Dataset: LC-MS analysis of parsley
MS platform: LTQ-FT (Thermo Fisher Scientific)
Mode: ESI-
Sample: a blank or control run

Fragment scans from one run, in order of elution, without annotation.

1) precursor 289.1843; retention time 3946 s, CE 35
271.1806 100;
273.2548 4;
245.1206 2;
269.1208 2

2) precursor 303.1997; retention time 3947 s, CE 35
285.2485 100;
287.0504 6;
258.9597 1

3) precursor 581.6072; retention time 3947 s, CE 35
381.0911 100;
545.7093 83;
535.1249 78;
521.1608 60;
219.1186 54;
331.2194 52;
564.1677 49;
563.1299 45;
269.0614 38;
537.2183 33;
229.8298 27;
501.2668 23;
509.0845 23;
281.1844 22;
498.1060 21;
538.0421 21;
319.0513 19;
270.9171 18;
523.5020 17;
484.2050 17;
367.4010 17;
519.4815 16

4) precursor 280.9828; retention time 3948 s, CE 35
265.1391 100;
262.8963 79;
236.9664 78;
239.1779 11;
261.1940 8;
217.1949 7;
178.8534 7;
236.2758 6;
252.2802 4;
124.0590 4;
211.1389 3;
250.9396 3;
135.0079 2;
207.2141 2;
155.0890 2;
233.0087 2;
182.0588 2;
194.0873 2;
266.0267 2

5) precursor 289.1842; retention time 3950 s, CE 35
271.1887 100;
273.2580 3;
271.7946 1

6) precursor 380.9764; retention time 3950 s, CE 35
362.3463 100;
363.1877 85;
313.2723 63;
337.2482 55;
319.3849 52;
312.1481 23;
336.1432 20;
321.0924 19;
296.2702 18;
345.2126 18;
301.2909 14;
223.1327 14;
351.1396 13;
285.2849 12;
238.9850 9;
335.2333 9;
365.3336 9;
324.3296 8;
341.1122 8;
346.3611 7;
344.1543 7;
353.1523 6

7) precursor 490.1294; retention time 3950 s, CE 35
454.2144 100;
471.0470 6;
283.2003 5;
443.7911 4;
456.4687 3;
429.4469 3;
472.2150 3;
421.8072 2;
445.3564 2;
469.5059 2;
455.3458 2;
404.9127 2;
426.1125 2;
452.2357 2;
470.2172 2;
313.0013 1;
381.2083 1;
328.0746 1;
350.0691 1;
460.8280 1;
417.4314 1;
450.8704 1

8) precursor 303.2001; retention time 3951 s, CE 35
285.2131 100;
241.1846 1;
258.7994 1

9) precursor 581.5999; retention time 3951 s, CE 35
168.9117 100;
547.6942 75;
534.6965 51;
485.1476 50;
500.6915 49;
543.1848 48;
531.3414 43;
483.4257 42;
331.0111 42;
395.3379 38;
391.4438 38;
549.4117 37;
476.8005 37;
545.7276 35;
499.9233 33;
319.0063 32;
561.0618 30;
221.9554 30;
572.4666 30;
407.0414 30;
536.2540 29;
406.1594 28

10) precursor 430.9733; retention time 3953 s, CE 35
386.9142 100;
412.0186 90;
413.2950 79;
169.0699 73;
371.3112 65;
384.9695 60;
281.0467 41;
372.1194 40;
200.9824 32;
393.3525 29;
356.9008 28;
179.2293 26;
416.9272 25;
346.1316 24;
367.0755 19;
386.1556 19;
395.3650 17;
414.2444 16;
394.0587 15;
211.0565 13;
411.2243 13;
293.0474 12

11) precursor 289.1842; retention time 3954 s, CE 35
271.2388 100;
273.2159 2

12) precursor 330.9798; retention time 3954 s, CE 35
313.2713 100;
269.3309 19;
287.2196 13;
284.8723 13;
294.9396 13;
315.3428 9;
234.9132 8;
271.1816 6;
286.3324 4;
213.1989 3;
268.0019 3;
283.0263 3;
256.2218 3;
288.0789 3;
173.0262 3;
246.9770 3;
169.1434 2;
263.0561 2;
169.9371 2;
296.3206 2;
182.2204 2;
201.1544 2

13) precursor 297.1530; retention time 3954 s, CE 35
182.9740 100;
279.1667 23;
253.1226 18;
281.3046 15;
225.2679 6;
184.0886 6;
197.0653 6;
235.1172 4;
249.2442 3;
233.1500 3;
279.9685 3;
237.1092 2;
268.0040 2;
198.0968 2;
240.0837 2;
193.1279 2;
231.1176 2;
261.8138 2;
177.1749 2;
170.0821 2;
212.1993 2;
148.9520 1

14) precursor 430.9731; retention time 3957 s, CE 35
281.1075 100;
412.7835 73;
387.1929 69;
169.0352 68;
386.1283 50;
282.1860 45;
411.0217 38;
311.9496 28;
373.3723 25;
261.2297 25;
358.0560 25;
381.3230 23;
394.1234 23;
385.4255 22;
257.2598 21;
314.9325 20;
158.9508 18;
359.1468 18;
280.2906 17;
414.3898 17;
288.3091 15;
291.3499 15

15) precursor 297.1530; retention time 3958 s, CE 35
183.0242 100;
253.1122 22;
281.2636 19;
279.2014 16;
197.0450 14;
184.0872 13;
280.2390 10;
233.1400 10;
269.1184 7;
236.9468 7;
198.0858 4;
255.2740 4;
207.0564 4;
267.0752 4;
213.0661 4;
229.0733 3;
251.1935 2;
170.1485 2;
127.1138 2;
195.1043 1;
193.1715 1

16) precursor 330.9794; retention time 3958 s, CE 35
313.3200 100;
312.1787 10;
287.3101 8;
235.0529 7;
269.2996 7;
286.1552 7;
267.0664 4;
217.1884 4;
310.8003 4;
285.1418 3;
243.1199 3;
155.0612 2;
94.9113 2;
194.0396 1;
263.1772 1;
172.9669 1;
315.2303 1;
127.0738 1;
301.0946 1;
144.0967 1

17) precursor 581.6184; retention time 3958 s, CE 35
281.0373 100;
496.7259 83;
536.2299 81;
564.1365 74;
535.0856 60;
279.0152 36;
495.1543 35;
451.8055 31;
465.7328 30;
514.8253 29;
525.8383 27;
538.1381 26;
562.1098 23;
560.9333 23;
211.0209 22;
256.2528 21;
395.4738 21;
425.0253 19;
513.1224 18;
421.9221 17;
368.3568 17;
231.1213 17

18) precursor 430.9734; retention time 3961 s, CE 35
280.9940 100;
385.1736 73;
413.0609 49;
168.9353 48;
386.7286 41;
394.3029 27;
410.7858 25;
231.1842 23;
392.1677 22;
387.3460 18;
315.1424 18;
130.9958 17;
416.8498 17;
359.1911 15;
362.7931 14;
181.0671 14;
397.2253 13;
260.9480 12;
329.2911 12;
414.0831 11;
384.1749 11;
245.0850 10

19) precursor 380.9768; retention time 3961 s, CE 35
362.3581 100;
363.2979 68;
345.2586 39;
336.1922 24;
168.8836 20;
312.9636 16;
319.1196 14;
293.0779 13;
233.0042 12;
348.2695 12;
166.9640 11;
353.4037 10;
231.1158 10;
365.2449 9;
236.2961 8;
323.1553 7;
283.1507 7;
307.2413 6;
294.8634 6;
342.0114 5;
360.9980 5;
206.2588 5

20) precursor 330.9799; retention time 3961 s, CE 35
313.2976 100;
269.1703 16;
234.9411 9;
287.0777 9;
285.1310 8;
271.0992 7;
294.2468 5;
147.1067 4;
259.1777 4;
241.1161 3;
301.2657 3;
297.1919 3;
113.0905 3;
315.2024 3;
288.8354 3;
315.9752 3;
169.0594 2;
243.0587 2;
316.6627 2;
286.1799 2;
181.8872 2;
151.9325 1

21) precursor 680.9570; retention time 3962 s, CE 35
637.1116 100;
642.4741 40;
662.4302 37;
654.8477 35;
644.5472 32;
630.1425 29;
663.4980 23;
635.4714 22;
584.7923 20;
661.5781 19;
634.4277 19;
372.3798 19;
616.9979 17;
457.1708 17;
480.9693 16;
537.0781 16;
560.0909 16;
381.1504 14;
574.8245 13;
493.3856 12;
278.3204 12;
450.2112 12

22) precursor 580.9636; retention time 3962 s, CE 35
563.3350 100;
430.8555 68;
544.2883 41;
392.3195 34;
562.4100 33;
571.2079 31;
427.3739 31;
529.1203 25;
331.0178 25;
381.1555 21;
426.3804 20;
536.0767 19;
534.6501 18;
512.1241 17;
465.0566 16;
482.6689 14;
537.2884 13;
185.0839 13;
453.5494 13;
311.3014 12;
218.9610 12;
319.2332 12

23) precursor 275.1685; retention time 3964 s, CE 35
257.1857 100;
231.0283 4

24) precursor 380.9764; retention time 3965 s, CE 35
362.3251 100;
346.1723 53;
337.3024 46;
341.2225 45;
363.4453 39;
257.2908 27;
364.2776 23;
282.2763 16;
168.9198 16;
332.9811 15;
334.2323 15;
301.0080 15;
241.2149 13;
361.1618 13;
263.0337 13;
322.8210 11;
118.9606 11;
255.0946 11;
353.1509 10;
199.0310 10;
121.1340 10;
282.9693 8

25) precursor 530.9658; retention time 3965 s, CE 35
512.4052 100;
484.4984 53;
434.1510 49;
431.5233 44;
320.7849 37;
486.2250 34;
513.3420 34;
414.3141 30;
487.0349 26;
424.2782 24;
268.9734 23;
331.1232 23;
280.8587 21;
382.1706 20;
510.4319 20;
294.9218 19;
470.4072 18;
370.7693 18;
411.2324 16;
185.1369 16;
257.9299 15;
442.3629 15

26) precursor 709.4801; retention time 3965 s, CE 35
636.0818 100;
454.4509 89;
642.0025 79;
648.7267 68;
701.0514 55;
563.0696 52;
626.1495 49;
638.2106 44;
621.3344 39;
666.2994 33;
268.9666 31;
627.0667 28;
706.0416 25;
511.1381 22;
664.2480 22;
672.3282 22;
510.3652 21;
546.1876 20;
642.6738 20

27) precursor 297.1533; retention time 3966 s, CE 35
183.0188 100;
253.1884 36;
279.1969 28;
235.2339 11;
184.2109 6;
250.7714 6;
239.2614 5;
281.1340 5;
224.9698 4;
233.2673 4;
170.0397 4;
211.1414 3;
193.1868 3;
236.8308 3;
190.9216 3;
229.1909 3;
249.2228 2;
265.2941 2;
225.8956 2;
179.0056 2;
240.1395 2;
257.1797 2

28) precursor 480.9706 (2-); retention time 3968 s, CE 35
281.0323 100;
463.4899 78;
461.0521 74;
245.0770 59;
331.0621 51;
462.3343 39;
168.9298 35;
448.6070 34;
218.8234 26;
436.3707 23;
435.5767 21;
408.1437 20;
471.4543 19;
380.9434 19;
444.6055 19;
420.0164 17;
137.3743 17;
445.3503 17;
437.4242 16;
389.3381 16;
419.1685 15;
452.5756 14

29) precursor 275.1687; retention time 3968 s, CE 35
257.1967 100;
259.1768 3;
231.0327 3;
229.0713 1

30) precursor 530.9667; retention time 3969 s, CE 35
330.9266 100;
281.0416 96;
487.3586 52;
512.2944 49;
470.8987 48;
484.3459 33;
513.1874 29;
431.2025 25;
443.3913 24;
494.5289 24;
495.9636 23;
435.3478 22;
280.1058 19;
455.3660 18;
485.4182 17;
479.4647 16;
511.2880 15;
382.2696 15;
269.0098 14;
451.7957 14;
339.0751 13;
384.0650 12
